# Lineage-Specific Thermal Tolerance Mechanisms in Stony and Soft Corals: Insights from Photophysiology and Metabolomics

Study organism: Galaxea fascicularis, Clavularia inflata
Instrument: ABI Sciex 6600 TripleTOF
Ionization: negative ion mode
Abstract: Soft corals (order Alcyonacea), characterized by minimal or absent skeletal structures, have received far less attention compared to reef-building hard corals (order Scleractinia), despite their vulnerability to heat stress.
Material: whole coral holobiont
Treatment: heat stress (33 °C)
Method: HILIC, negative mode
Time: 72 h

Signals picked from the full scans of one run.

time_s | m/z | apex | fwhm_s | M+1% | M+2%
86 | 283.154 | 1.5e4 | 6 | - | -
86 | 681.346 | 1.3e4 | 9 | 37 | -
86 | 395.238 | 1.2e4 | 27 | - | -
86 | 539.318 | 1.0e4 | 8 | - | -
86 | 657.344 | 9.2e3 | 7 | - | -
86 | 261.055 | 6.6e3 | 32 | - | -
86 | 840.544 | 6.1e3 | 5 | - | -
86 | 903.546 | 5.2e3 | 25 | - | -
86 | 886.607 | 5.0e3 | 7 | - | -
86 | 708.503 | 4.6e3 | 7 | - | -
86 | 395.170 | 4.3e3 | 4 | - | -
86 | 956.548 | 3.6e3 | 8 | - | -
86 | 175.056 | 3.3e3 | 21 | - | -
86 | 423.102 | 3.0e3 | 6 | - | -
87 | 122.975 | 8.2e3 | 57 | - | -
87 | 567.334 | 6.3e3 | 9 | - | -
87 | 205.035 | 4.1e3 | 18 | - | -
87 | 259.061 | 3.8e3 | 7 | - | -
88 | 623.323 | 2.7e4 | 8 | 34 | 20
88 | 725.207 | 5.7e3 | 27 | - | -
88 | 685.200 | 5.4e3 | 9 | - | -
88 | 913.629 | 4.6e3 | 10 | - | -
88 | 602.313 | 4.4e3 | 5 | - | -
88 | 530.144 | 4.4e3 | 17 | - | -
88 | 295.093 | 4.1e3 | 44 | - | -
88 | 1075.579 | 2.3e4 | 20 | 65 | -
88 | 1049.564 | 1.7e4 | 23 | 56 | 29
88 | 635.360 | 8.0e3 | 7 | - | -
88 | 517.335 | 7.0e3 | 9 | - | -
88 | 369.079 | 6.9e3 | 25 | - | -
88 | 686.236 | 6.3e3 | 7 | - | -
88 | 1073.565 | 5.3e3 | 19 | 71 | -
88 | 1047.558 | 4.4e3 | 7 | - | -
88 | 407.127 | 4.0e3 | 15 | - | -
88 | 435.112 | 4.0e3 | 10 | - | -
88 | 710.520 | 3.7e3 | 3 | - | -
88 | 271.082 | 3.6e3 | 5 | - | -
88 | 910.604 | 3.4e3 | 5 | - | -
89 | 951.569 | 4.6e4 | 14 | 53 | 23
89 | 609.345 | 3.6e4 | 9 | 38 | -
89 | 390.102 | 2.0e4 | 7 | - | -
89 | 621.297 | 1.5e4 | 8 | 43 | -
89 | 655.330 | 1.5e4 | 10 | 40 | -
89 | 577.353 | 8.0e3 | 9 | - | -
89 | 600.303 | 7.7e3 | 7 | - | -
89 | 437.120 | 7.4e3 | 23 | - | -
89 | 603.300 | 5.1e3 | 10 | - | -
89 | 603.343 | 4.3e3 | 7 | - | -
89 | 598.330 | 4.3e3 | 8 | - | -
89 | 605.316 | 4.0e3 | 5 | - | -
89 | 497.171 | 3.3e3 | 6 | - | -
90 | 232.045 | 1.6e4 | 15 | - | -
90 | 537.306 | 1.3e4 | 8 | - | -
90 | 528.299 | 6.3e3 | 9 | - | -
90 | 633.342 | 5.6e3 | 7 | - | -
90 | 575.337 | 4.4e3 | 4 | - | -
90 | 968.511 | 3.6e3 | 6 | - | -
91 | 607.329 | 8.2e3 | 8 | - | -
91 | 575.287 | 2.6e4 | 12 | 55 | -
91 | 250.143 | 6.6e3 | 98 | - | -
92 | 527.294 | 2.0e4 | 11 | - | -
92 | 573.276 | 1.4e4 | 21 | - | -
92 | 142.014 | 1.2e4 | 15 | - | -
92 | 529.295 | 7.0e3 | 9 | - | -
92 | 515.318 | 4.4e3 | 8 | - | -
92 | 216.033 | 4.3e3 | 10 | - | -
92 | 696.505 | 3.7e4 | 12 | 43 | 15
92 | 554.310 | 1.9e4 | 11 | - | -
93 | 595.330 | 3.8e4 | 6 | 32 | -
93 | 483.158 | 4.9e3 | 7 | - | -
94 | 248.059 | 4.0e4 | 26 | - | -
94 | 275.201 | 3.6e4 | 7 | 20 | -
94 | 253.092 | 2.6e4 | 10 | - | -
94 | 566.341 | 2.5e4 | 10 | - | -
94 | 300.070 | 1.6e4 | 17 | 19 | -
94 | 550.270 | 1.6e4 | 12 | - | -
94 | 347.258 | 1.5e4 | 5 | - | -
94 | 558.291 | 1.4e4 | 9 | 57 | -
94 | 549.320 | 1.3e4 | 7 | 49 | -
94 | 273.185 | 9.5e3 | 7 | - | -
94 | 790.375 | 8.6e3 | 9 | 46 | -
94 | 1023.578 | 6.2e3 | 9 | - | -
94 | 767.339 | 5.2e3 | 9 | - | -
94 | 893.595 | 4.0e3 | 12 | - | -
94 | 970.525 | 3.4e3 | 6 | - | -
94 | 658.287 | 3.0e3 | 7 | - | -
94 | 935.572 | 4.0e4 | 20 | 61 | 41
94 | 535.301 | 1.9e4 | 17 | - | -
94 | 489.305 | 1.8e4 | 9 | 33 | -
94 | 523.255 | 1.6e4 | 7 | - | -
94 | 481.254 | 1.6e4 | 18 | 25 | -
94 | 995.537 | 1.6e4 | 31 | - | -
94 | 198.040 | 1.6e4 | 21 | - | -
94 | 378.093 | 1.4e4 | 41 | - | -
94 | 1021.557 | 1.2e4 | 23 | 58 | -
94 | 593.315 | 1.1e4 | 7 | 32 | -
94 | 737.413 | 9.7e3 | 19 | 38 | -
94 | 171.102 | 8.8e3 | 13 | - | -
94 | 487.287 | 8.6e3 | 7 | - | -
94 | 244.027 | 7.3e3 | 35 | - | -
94 | 769.354 | 7.1e3 | 10 | - | -
94 | 660.302 | 5.6e3 | 4 | - | -
94 | 151.998 | 5.5e3 | 15 | - | -
94 | 337.102 | 5.2e3 | 42 | - | -
94 | 526.282 | 4.1e3 | 9 | - | -
94 | 368.213 | 4.0e3 | 7 | - | -
94 | 183.041 | 3.7e3 | 7 | - | -
94 | 253.216 | 3.6e3 | 11 | - | -
94 | 685.302 | 3.6e3 | 3 | - | -
94 | 232.984 | 3.4e3 | 9 | - | -
95 | 501.306 | 3.7e4 | 12 | 30 | -
95 | 1061.564 | 2.7e4 | 27 | 59 | -
95 | 254.032 | 1.0e4 | 26 | - | -
95 | 277.105 | 8.4e3 | 7 | - | -
95 | 317.211 | 6.9e3 | 5 | - | -
95 | 911.430 | 6.7e3 | 7 | - | -
95 | 425.117 | 6.7e3 | 21 | - | -
95 | 393.224 | 6.1e3 | 17 | - | -
95 | 408.137 | 4.8e3 | 26 | - | -
95 | 909.417 | 3.8e3 | 7 | 92 | -
95 | 997.551 | 3.7e3 | 16 | - | -
95 | 283.065 | 3.7e3 | 9 | - | -
95 | 484.119 | 3.5e3 | 5 | - | -
95 | 623.166 | 3.4e3 | 8 | - | -
95 | 294.070 | 3.1e3 | 3 | - | -
95 | 923.542 | 3.0e3 | 6 | - | -
96 | 336.225 | 2.3e4 | 9 | - | -
96 | 891.583 | 1.1e4 | 12 | - | -
96 | 871.588 | 7.7e3 | 7 | - | -
96 | 346.092 | 7.6e3 | 22 | - | -
96 | 1059.549 | 7.0e3 | 21 | 57 | -
96 | 567.304 | 5.9e3 | 7 | - | -
96 | 353.134 | 4.9e3 | 5 | - | -
96 | 199.056 | 3.9e3 | 6 | - | -
96 | 890.575 | 3.8e3 | 9 | - | -
96 | 376.085 | 3.3e3 | 5 | - | -
96 | 352.087 | 3.3e3 | 5 | - | -
96 | 401.145 | 1.5e4 | 27 | - | -
96 | 267.097 | 1.4e4 | 21 | - | -
96 | 463.292 | 1.3e4 | 10 | - | -
96 | 589.284 | 8.9e3 | 8 | 38 | -
96 | 498.025 | 8.8e3 | 23 | - | -
96 | 562.126 | 7.1e3 | 7 | - | -
96 | 280.083 | 4.9e3 | 30 | - | -
96 | 711.192 | 4.7e3 | 15 | 62 | -
96 | 521.249 | 4.1e3 | 5 | - | -
96 | 414.098 | 3.9e3 | 5 | - | -
96 | 440.113 | 3.7e3 | 7 | - | -
96 | 363.056 | 3.4e3 | 8 | - | -
96 | 1033.535 | 3.3e3 | 6 | - | -
96 | 380.109 | 3.1e3 | 16 | - | -
97 | 545.289 | 1.7e4 | 3 | 36 | -
97 | 485.273 | 1.6e4 | 7 | 29 | -
97 | 142.050 | 1.1e4 | 31 | - | -
98 | 230.067 | 1.1e4 | 53 | - | -
98 | 523.307 | 9.6e3 | 7 | - | -
98 | 219.175 | 4.0e3 | 9 | - | -
98 | 797.210 | 1.6e4 | 9 | 41 | -
98 | 398.101 | 1.3e4 | 22 | - | -
98 | 672.161 | 6.7e3 | 8 | - | -
98 | 889.569 | 5.1e3 | 14 | - | -
98 | 210.039 | 4.4e3 | 32 | - | -
98 | 862.552 | 4.1e3 | 11 | - | -
98 | 850.464 | 3.9e3 | 5 | - | -
98 | 677.185 | 3.8e3 | 4 | - | -
98 | 414.095 | 3.7e3 | 8 | - | -
98 | 295.037 | 3.0e3 | 9 | - | -
99 | 892.587 | 6.7e3 | 17 | - | -
99 | 746.508 | 6.5e3 | 13 | - | -
99 | 335.085 | 4.3e3 | 10 | - | -
99 | 199.059 | 4.0e3 | 13 | - | -
99 | 284.266 | 3.7e3 | 10 | - | -
99 | 203.055 | 3.5e3 | 10 | - | -
99 | 248.016 | 3.1e3 | 6 | - | -
100 | 748.527 | 4.3e4 | 31 | 50 | -
100 | 243.017 | 2.2e4 | 18 | - | -
100 | 538.311 | 1.9e4 | 17 | 45 | -
100 | 394.224 | 1.8e4 | 41 | - | -
100 | 836.541 | 6.2e3 | 5 | - | -
100 | 448.280 | 4.9e3 | 5 | - | -
100 | 271.082 | 3.9e3 | 6 | - | -
100 | 212.056 | 3.4e3 | 29 | - | -
100 | 120.012 | 3.1e3 | 5 | - | -
100 | 70.029 | 2.8e3 | 4 | - | -
100 | 863.552 | 2.1e4 | 11 | - | -
100 | 428.111 | 9.9e3 | 11 | - | -
100 | 1063.573 | 7.1e3 | 26 | - | -
100 | 499.119 | 6.0e3 | 13 | - | -
100 | 277.143 | 5.4e3 | 12 | - | -
100 | 267.144 | 5.0e3 | 36 | - | -
100 | 563.319 | 4.9e3 | 5 | - | -
100 | 353.136 | 4.3e3 | 6 | - | -
100 | 260.075 | 4.1e3 | 9 | - | -
100 | 387.128 | 4.0e3 | 25 | - | -
100 | 296.081 | 3.6e3 | 7 | - | -
100 | 223.028 | 3.2e3 | 7 | - | -
100 | 511.172 | 2.9e3 | 5 | - | -
101 | 333.205 | 4.4e4 | 9 | 24 | -
101 | 241.082 | 1.5e4 | 10 | - | -
101 | 641.314 | 8.8e3 | 12 | 36 | -
101 | 969.532 | 8.4e3 | 19 | 51 | -
101 | 132.012 | 7.9e3 | 25 | - | -
101 | 623.345 | 6.9e3 | 7 | - | -
101 | 383.205 | 6.8e3 | 7 | - | -
101 | 301.216 | 4.3e3 | 9 | - | -
101 | 239.062 | 3.2e3 | 11 | - | -
102 | 257.059 | 3.3e4 | 32 | - | -
102 | 993.544 | 2.3e4 | 31 | 92 | -
102 | 1020.554 | 2.0e4 | 25 | - | -
102 | 930.605 | 6.4e3 | 8 | - | -
102 | 295.154 | 5.5e3 | 13 | - | -
103 | 955.538 | 1.6e4 | 25 | - | -
103 | 871.607 | 1.5e4 | 6 | - | -
103 | 378.194 | 1.2e4 | 29 | - | -
103 | 669.208 | 8.1e3 | 16 | - | -
103 | 996.542 | 7.6e3 | 27 | - | -
103 | 216.050 | 6.6e3 | 57 | - | -
103 | 183.063 | 6.2e3 | 7 | - | -
103 | 600.299 | 6.0e3 | 7 | - | -
103 | 817.560 | 4.6e3 | 7 | - | -
103 | 236.074 | 4.4e3 | 9 | - | -
103 | 607.179 | 3.5e3 | 9 | - | -
103 | 623.165 | 3.1e3 | 3 | - | -
103 | 587.163 | 3.1e4 | 29 | - | -
103 | 597.324 | 2.4e4 | 8 | 32 | 20
103 | 287.085 | 1.8e4 | 8 | - | -
103 | 664.363 | 8.4e3 | 14 | - | -
103 | 321.075 | 6.9e3 | 9 | - | -
103 | 868.575 | 5.3e3 | 12 | - | -
103 | 289.066 | 5.0e3 | 6 | - | -
103 | 834.595 | 4.7e3 | 4 | - | -
103 | 254.096 | 3.3e3 | 5 | - | -
103 | 237.083 | 3.3e3 | 9 | - | -
104 | 216.087 | 4.6e4 | 17 | 11 | -
104 | 537.304 | 2.7e4 | 11 | - | -
104 | 228.033 | 1.4e4 | 22 | - | -
105 | 720.494 | 2.5e4 | 11 | 44 | -
105 | 331.140 | 1.4e4 | 5 | - | -
105 | 266.150 | 1.1e4 | 70 | - | -
105 | 613.228 | 1.0e4 | 13 | - | -
105 | 219.050 | 9.3e3 | 39 | - | -
105 | 187.096 | 7.4e3 | 4 | - | -
105 | 739.427 | 6.0e3 | 10 | - | -
105 | 253.029 | 5.6e3 | 8 | - | -
105 | 405.148 | 3.4e4 | 8 | 17 | -
105 | 272.076 | 1.4e4 | 29 | - | -
105 | 345.090 | 8.3e3 | 13 | - | -
105 | 614.229 | 7.5e3 | 12 | 55 | -
105 | 960.568 | 7.0e3 | 26 | - | -
105 | 983.573 | 5.6e3 | 19 | - | -
105 | 383.108 | 4.3e3 | 27 | - | -
106 | 225.034 | 4.6e4 | 13 | - | -
106 | 911.571 | 3.2e4 | 11 | 75 | -
106 | 552.331 | 2.0e4 | 8 | 24 | -
106 | 956.543 | 9.2e3 | 23 | - | -
106 | 699.356 | 8.2e3 | 15 | - | -
106 | 624.426 | 6.5e3 | 15 | - | -
106 | 824.655 | 5.6e3 | 5 | - | -
106 | 100.003 | 5.5e3 | 14 | - | -
106 | 681.350 | 3.3e3 | 7 | - | -
107 | 557.283 | 3.7e4 | 15 | - | -
107 | 265.108 | 3.4e4 | 5 | 21 | -
107 | 277.107 | 2.8e4 | 5 | - | -
107 | 540.278 | 2.4e4 | 6 | 39 | -
107 | 207.050 | 1.8e4 | 11 | - | -
107 | 498.117 | 1.7e4 | 21 | - | -
107 | 572.271 | 1.7e4 | 6 | - | -
107 | 755.422 | 1.2e4 | 13 | 44 | -
107 | 868.641 | 1.2e4 | 7 | - | -
107 | 492.316 | 1.1e4 | 7 | - | -
107 | 576.241 | 9.8e3 | 23 | - | -
107 | 273.185 | 8.2e3 | 7 | - | -
107 | 550.314 | 7.0e3 | 9 | - | -
107 | 278.105 | 6.9e3 | 5 | - | -
107 | 391.210 | 6.7e3 | 16 | - | -
107 | 477.140 | 6.6e3 | 15 | - | -
107 | 514.111 | 6.4e3 | 13 | - | -
107 | 279.120 | 5.5e3 | 5 | - | -
107 | 444.105 | 3.0e4 | 8 | 22 | -
107 | 873.637 | 2.6e4 | 8 | 47 | -
107 | 523.259 | 1.3e4 | 10 | - | -
107 | 379.113 | 1.2e4 | 17 | - | -
107 | 151.039 | 7.0e3 | 6 | - | -
107 | 408.115 | 5.5e3 | 12 | - | -
107 | 435.112 | 5.4e3 | 11 | - | -
108 | 846.614 | 3.4e4 | 9 | 48 | 31
108 | 372.131 | 3.3e4 | 6 | - | -
108 | 914.651 | 3.2e4 | 6 | 47 | -
108 | 572.309 | 3.1e4 | 7 | - | -
108 | 870.659 | 2.2e4 | 7 | - | -
108 | 521.285 | 1.9e4 | 13 | - | -
108 | 183.068 | 1.7e4 | 5 | - | -
108 | 912.630 | 1.5e4 | 10 | 48 | -
108 | 844.605 | 1.3e4 | 9 | - | -
108 | 315.194 | 8.8e3 | 3 | - | -
108 | 419.127 | 8.4e3 | 11 | - | -
108 | 941.613 | 7.7e3 | 13 | 47 | -
108 | 573.153 | 7.0e3 | 9 | - | -
108 | 368.092 | 6.4e3 | 5 | - | -
108 | 510.171 | 6.1e3 | 9 | - | -
108 | 208.050 | 5.8e3 | 9 | - | -
108 | 880.627 | 5.5e3 | 9 | - | -
108 | 879.617 | 4.8e3 | 5 | - | -
108 | 308.089 | 3.9e3 | 12 | - | -
108 | 384.105 | 3.7e3 | 7 | - | -
108 | 214.030 | 3.6e3 | 15 | - | -
108 | 115.039 | 3.1e3 | 7 | - | -
109 | 794.604 | 3.5e4 | 6 | - | -
109 | 581.201 | 3.1e4 | 10 | 30 | -
109 | 856.629 | 3.0e4 | 12 | - | -
109 | 857.609 | 2.8e4 | 11 | - | -
109 | 845.607 | 2.7e4 | 9 | - | -
109 | 900.634 | 2.1e4 | 8 | 47 | -
109 | 859.614 | 2.1e4 | 15 | 47 | -
109 | 832.595 | 1.9e4 | 7 | 47 | -
109 | 113.024 | 1.6e4 | 13 | - | -
109 | 354.117 | 1.6e4 | 14 | - | -
109 | 337.235 | 1.4e4 | 5 | - | -
109 | 159.029 | 1.2e4 | 9 | - | -
109 | 275.073 | 1.0e4 | 5 | - | -
109 | 89.024 | 7.7e3 | 11 | - | -
109 | 566.213 | 5.6e3 | 12 | - | -
109 | 595.187 | 5.4e3 | 3 | - | -
109 | 835.597 | 3.7e3 | 5 | - | -
109 | 369.128 | 3.6e4 | 20 | 19 | -
109 | 574.185 | 3.4e4 | 10 | 25 | -
109 | 305.086 | 3.1e4 | 10 | - | -
109 | 349.200 | 2.8e4 | 5 | 23 | -
109 | 818.584 | 2.7e4 | 7 | 58 | 41
109 | 101.024 | 2.3e4 | 11 | - | -
109 | 558.190 | 2.1e4 | 9 | 28 | -
109 | 131.034 | 1.8e4 | 10 | - | -
109 | 538.260 | 1.6e4 | 4 | - | -
109 | 355.113 | 1.1e4 | 35 | - | -
109 | 227.032 | 9.7e3 | 11 | - | -
109 | 71.014 | 8.9e3 | 10 | - | -
109 | 494.236 | 7.2e3 | 3 | - | -
109 | 284.043 | 6.9e3 | 7 | - | -
109 | 324.101 | 6.5e3 | 8 | - | -
109 | 303.088 | 5.6e3 | 5 | - | -
109 | 114.020 | 4.9e3 | 14 | - | -
109 | 545.293 | 4.8e3 | 4 | - | -
109 | 623.163 | 4.1e3 | 8 | - | -
109 | 439.156 | 3.5e3 | 8 | - | -
110 | 519.317 | 3.8e4 | 5 | 31 | -
110 | 886.622 | 3.1e4 | 7 | 50 | 17
110 | 392.141 | 2.5e4 | 15 | 24 | -
110 | 842.629 | 2.1e4 | 7 | 55 | -
110 | 780.587 | 1.9e4 | 9 | 42 | -
110 | 939.602 | 1.6e4 | 12 | 62 | -
110 | 170.996 | 1.5e4 | 23 | - | -
110 | 84.009 | 1.3e4 | 9 | - | -
110 | 725.525 | 1.2e4 | 13 | - | -
110 | 371.106 | 6.7e3 | 48 | - | -
110 | 403.123 | 6.6e3 | 7 | - | -
110 | 305.174 | 6.0e3 | 7 | - | -
110 | 779.572 | 4.7e3 | 18 | - | -
110 | 621.269 | 4.1e3 | 6 | - | -
110 | 883.648 | 3.9e3 | 3 | - | -
111 | 898.615 | 3.1e4 | 11 | 56 | -
111 | 344.087 | 2.6e4 | 29 | - | -
111 | 377.118 | 2.5e4 | 11 | 18 | -
111 | 896.615 | 2.4e4 | 8 | 49 | -
111 | 850.591 | 2.2e4 | 9 | 72 | -
111 | 959.563 | 2.0e4 | 23 | - | -
111 | 387.086 | 1.9e4 | 35 | 28 | -
111 | 565.211 | 1.7e4 | 14 | - | -
111 | 821.608 | 1.5e4 | 7 | 63 | -
111 | 909.556 | 1.3e4 | 26 | 59 | -
111 | 849.462 | 1.3e4 | 10 | 50 | -
111 | 817.569 | 1.2e4 | 7 | - | -
111 | 265.058 | 1.1e4 | 10 | - | -
111 | 908.560 | 1.1e4 | 6 | - | -
111 | 167.081 | 1.0e4 | 12 | - | -
111 | 894.590 | 9.8e3 | 8 | 62 | -
111 | 498.193 | 9.1e3 | 11 | - | -
111 | 256.084 | 8.8e3 | 11 | - | -
111 | 776.550 | 7.1e3 | 9 | - | -
111 | 768.592 | 7.1e3 | 5 | - | -
111 | 497.272 | 5.6e3 | 6 | - | -
111 | 253.052 | 4.9e3 | 20 | - | -
111 | 474.259 | 4.8e3 | 27 | - | -
111 | 655.188 | 4.7e3 | 9 | - | -
111 | 367.210 | 4.6e4 | 5 | 23 | -
111 | 754.577 | 3.7e4 | 7 | 42 | -
111 | 793.581 | 3.4e4 | 7 | - | -
111 | 264.063 | 3.4e4 | 11 | - | -
111 | 356.144 | 2.8e4 | 11 | 18 | -
111 | 234.044 | 2.5e4 | 32 | - | -
111 | 896.607 | 2.3e4 | 9 | 53 | -
111 | 864.571 | 2.2e4 | 8 | 57 | -
111 | 453.123 | 2.2e4 | 8 | 23 | -
111 | 653.374 | 2.1e4 | 11 | 35 | -
111 | 187.024 | 2.1e4 | 36 | - | -
111 | 753.559 | 1.9e4 | 16 | - | -
111 | 790.546 | 1.5e4 | 10 | - | -
111 | 75.008 | 1.5e4 | 31 | - | -
111 | 421.091 | 1.4e4 | 11 | - | -
111 | 913.582 | 1.3e4 | 13 | 39 | -
111 | 423.104 | 1.3e4 | 9 | - | -
